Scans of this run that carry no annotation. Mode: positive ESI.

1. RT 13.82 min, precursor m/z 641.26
488.254  5; 567.257  12; 568.296  10; 569.211  6; 579.216  4; 580.235  33; 581.226  100; 582.328  54; 596.259  5; 608.189  5; 609.215  13; 610.270  6; 612.275  3; 613.296  5; 614.305  4; 622.266  20; 623.272  10; 624.430  4

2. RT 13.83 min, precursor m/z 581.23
493.189  12; 494.163  13; 508.281  16; 509.255  27; 519.221  14; 520.207  21; 521.179  49; 522.224  29; 537.218  11; 538.204  11; 548.307  23; 549.247  100; 550.333  25; 552.189  16; 553.186  50; 554.315  18; 563.220  14; 566.291  26

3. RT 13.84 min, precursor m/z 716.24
283.135  6; 285.138  100; 309.200  40; 311.242  6; 518.468  9; 519.429  31; 535.614  9; 536.438  22; 537.248  45; 554.368  4; 575.457  3; 612.147  25; 613.281  10; 614.283  4; 681.397  12; 697.680  6; 698.566  10; 699.291  4

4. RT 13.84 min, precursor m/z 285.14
81.030  41; 82.890  18; 85.069  5; 89.063  10; 97.111  22; 103.117  9; 109.025  50; 111.052  32; 117.117  11; 123.089  40; 137.037  20; 153.071  5; 191.213  5; 211.231  49; 229.133  100

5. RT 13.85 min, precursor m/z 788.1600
241.139  9; 331.256  16; 332.251  11; 333.207  88; 334.295  32; 335.370  12; 515.355  9; 516.418  8; 589.405  16; 590.541  17; 607.397  88; 608.399  100; 751.370  18; 752.430  24; 755.392  13; 768.660  13; 769.416  12; 770.404  9

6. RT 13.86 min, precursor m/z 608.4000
211.195  17; 213.167  21; 241.211  39; 255.118  18; 257.213  24; 259.150  25; 331.386  28; 333.089  81; 334.222  15; 335.304  35; 338.220  17; 347.204  14; 497.533  30; 498.374  21; 515.462  72; 516.505  66; 589.509  85; 590.457  100

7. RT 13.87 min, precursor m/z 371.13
116.902  4; 160.890  2; 194.961  45; 203.085  3; 237.049  4; 252.902  4; 268.953  10; 286.949  3; 294.933  16; 310.918  26; 314.142  14; 315.215  3; 328.969  100; 330.051  3; 352.362  5; 353.005  32; 355.206  3

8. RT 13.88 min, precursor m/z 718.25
283.302  3; 285.141  100; 286.199  38; 309.250  19; 310.150  15; 311.227  42; 519.376  5; 520.455  19; 521.506  18; 536.788  6; 537.511  17; 538.328  47; 539.318  38; 681.830  3; 682.489  8; 699.134  5; 699.983  11; 700.846  5

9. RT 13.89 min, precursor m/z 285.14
79.080  8; 80.973  28; 82.112  8; 88.896  9; 91.019  8; 95.076  56; 97.084  7; 98.912  7; 109.105  54; 111.060  18; 123.071  44; 124.012  19; 137.071  23; 151.029  11; 211.156  53; 212.161  14; 229.114  100; 230.172  21

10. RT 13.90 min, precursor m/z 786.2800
241.157  7; 305.223  7; 331.134  25; 332.351  10; 333.202  63; 335.362  9; 515.384  9; 588.565  6; 589.501  15; 592.026  6; 605.325  8; 606.399  23; 607.375  100; 750.553  10; 751.363  16; 754.444  7; 767.453  6; 768.448  10

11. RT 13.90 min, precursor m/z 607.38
239.241  31; 255.218  26; 257.279  21; 259.121  17; 269.203  18; 329.168  16; 331.143  34; 332.214  16; 333.181  38; 335.234  36; 363.346  16; 433.251  22; 453.434  22; 459.283  16; 515.339  84; 533.599  34; 588.718  40; 589.467  100

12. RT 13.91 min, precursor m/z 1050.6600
481.081  28; 485.138  31; 509.176  100; 510.257  32; 511.177  38; 523.137  52; 525.206  57; 771.253  30; 854.808  27; 989.361  24; 1013.948  27; 1017.729  44; 1019.472  25; 1023.438  65; 1024.322  34; 1031.462  73; 1032.576  44; 1033.365  54

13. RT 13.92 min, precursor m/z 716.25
283.240  9; 285.277  100; 309.242  47; 310.242  8; 518.378  27; 519.466  45; 535.362  7; 536.401  39; 537.290  40; 612.227  33; 613.200  18; 655.188  14; 680.493  8; 681.545  15; 683.279  7; 697.187  16; 698.353  17; 699.382  13

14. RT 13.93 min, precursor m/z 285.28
81.061  23; 82.976  7; 90.943  3; 95.048  68; 96.965  13; 109.043  62; 110.052  3; 110.922  15; 122.982  19; 124.939  4; 137.112  20; 145.082  7; 148.954  6; 166.954  3; 211.247  38; 229.288  100

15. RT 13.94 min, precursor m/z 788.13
305.277  8; 331.172  20; 332.309  15; 333.227  84; 334.231  36; 335.239  10; 515.383  7; 516.446  12; 589.503  12; 590.424  11; 607.414  100; 608.376  99; 751.410  20; 752.406  22; 754.443  9; 755.441  8; 768.524  10; 769.411  16

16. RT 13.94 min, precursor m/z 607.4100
239.220  15; 255.213  35; 257.192  38; 329.303  13; 331.312  30; 333.311  40; 360.346  13; 373.248  12; 418.038  14; 445.320  11; 497.371  29; 498.449  30; 515.425  81; 516.454  45; 523.181  13; 533.358  29; 589.469  100; 590.466  72

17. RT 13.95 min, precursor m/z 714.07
411.380  12; 439.278  12; 445.353  27; 446.381  39; 447.349  11; 467.324  11; 533.611  15; 611.674  16; 612.301  28; 614.184  12; 653.176  28; 669.196  14; 681.105  15; 687.324  13; 694.438  100; 695.457  88; 696.455  31; 697.389  11

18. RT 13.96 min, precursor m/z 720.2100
285.222  79; 286.230  50; 311.258  55; 312.228  37; 467.409  4; 469.376  10; 493.318  6; 521.620  14; 522.495  27; 538.359  4; 539.060  45; 540.030  100; 556.931  3; 684.311  7; 700.675  12; 701.724  12; 702.563  3; 703.351  6

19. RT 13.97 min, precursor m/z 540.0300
162.985  7; 211.056  10; 212.149  4; 219.246  3; 229.238  12; 230.058  13; 236.996  5; 238.015  3; 256.211  6; 285.213  75; 286.245  21; 311.306  89; 312.306  67; 513.613  6; 521.406  54; 522.399  100

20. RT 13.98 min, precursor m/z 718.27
283.340  3; 285.167  100; 286.176  33; 309.284  21; 310.258  17; 311.232  37; 312.337  3; 519.540  8; 520.428  22; 521.530  17; 537.059  17; 538.178  51; 539.172  44; 657.122  3; 682.417  9; 698.816  3; 699.785  13; 700.796  8

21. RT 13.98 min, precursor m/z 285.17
80.988  36; 83.052  8; 89.064  8; 95.043  90; 96.012  10; 97.052  41; 102.882  24; 109.033  63; 111.139  16; 122.997  37; 124.082  13; 135.085  7; 137.048  23; 187.090  6; 211.125  53; 212.091  17; 229.192  100; 230.167  21

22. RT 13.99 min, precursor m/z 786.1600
241.123  7; 257.173  7; 305.209  9; 331.223  34; 332.345  14; 333.290  68; 335.264  10; 515.419  13; 589.401  16; 605.312  16; 606.608  38; 607.429  100; 750.504  11; 751.442  21; 754.467  8; 767.437  10; 768.466  11; 769.295  10

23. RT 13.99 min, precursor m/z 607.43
172.992  25; 201.211  29; 212.911  33; 239.218  47; 257.295  26; 258.255  30; 331.294  34; 333.342  67; 335.292  74; 351.403  33; 389.039  28; 391.281  46; 468.381  25; 497.424  42; 515.225  100; 533.459  37; 588.618  92; 589.588  100

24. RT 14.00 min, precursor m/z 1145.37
629.209  23; 799.360  100; 800.462  38; 834.351  26; 866.526  33; 907.354  51; 908.387  95; 909.305  61; 1073.836  27; 1085.030  47; 1100.594  32; 1110.592  27; 1112.562  75; 1113.562  34; 1125.737  29; 1126.596  67; 1127.504  82; 1128.500  68

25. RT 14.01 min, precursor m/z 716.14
285.235  81; 309.215  52; 518.453  23; 519.489  34; 535.354  17; 536.510  48; 537.453  26; 575.606  17; 612.168  100; 613.256  42; 655.209  33; 656.297  14; 683.234  17; 684.221  11; 696.509  11; 697.463  33; 698.463  24; 699.419  14

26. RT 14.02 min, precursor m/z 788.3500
241.192  6; 331.206  11; 332.326  8; 333.259  58; 334.213  37; 335.195  12; 515.267  6; 516.394  7; 590.388  14; 591.390  7; 607.599  22; 608.480  100; 609.451  39; 752.376  15; 753.401  7; 755.440  7; 769.542  11; 770.416  9

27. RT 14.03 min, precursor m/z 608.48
173.208  22; 239.231  20; 240.169  23; 241.121  27; 259.234  18; 331.277  31; 332.331  18; 333.405  46; 334.281  48; 336.099  19; 474.229  20; 498.366  19; 512.270  31; 515.319  25; 516.408  76; 534.470  26; 589.541  43; 590.471  100

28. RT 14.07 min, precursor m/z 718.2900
283.246  3; 285.145  100; 286.161  34; 309.202  20; 310.266  16; 311.213  41; 312.267  2; 519.520  6; 520.412  21; 521.496  21; 537.332  15; 538.194  39; 539.218  50; 681.813  3; 682.438  5; 683.477  3; 699.060  5; 700.093  18

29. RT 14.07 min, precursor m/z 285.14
80.936  53; 82.933  10; 89.022  7; 94.943  84; 95.976  6; 97.039  23; 109.018  49; 111.016  35; 123.053  71; 124.074  16; 124.982  6; 136.045  8; 137.090  17; 193.198  8; 211.158  35; 212.175  20; 229.176  100; 230.186  12

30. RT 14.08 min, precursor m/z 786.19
241.054  14; 305.142  13; 331.221  47; 332.271  21; 333.240  70; 515.450  12; 589.478  19; 591.934  20; 605.517  33; 606.489  53; 607.421  100; 725.244  10; 749.511  13; 750.477  13; 751.511  22; 754.474  12; 767.544  10; 768.341  15

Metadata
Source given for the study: Uncultured marine microbial community
MS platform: LTQ
Setting: water column depth 140 m
Material: marine particulate organic matter
Method: positive ionization, LTQ
Extract: intact polar lipids
Data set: Intact Polar Lipids from Marine Particulate Org Surface
Repository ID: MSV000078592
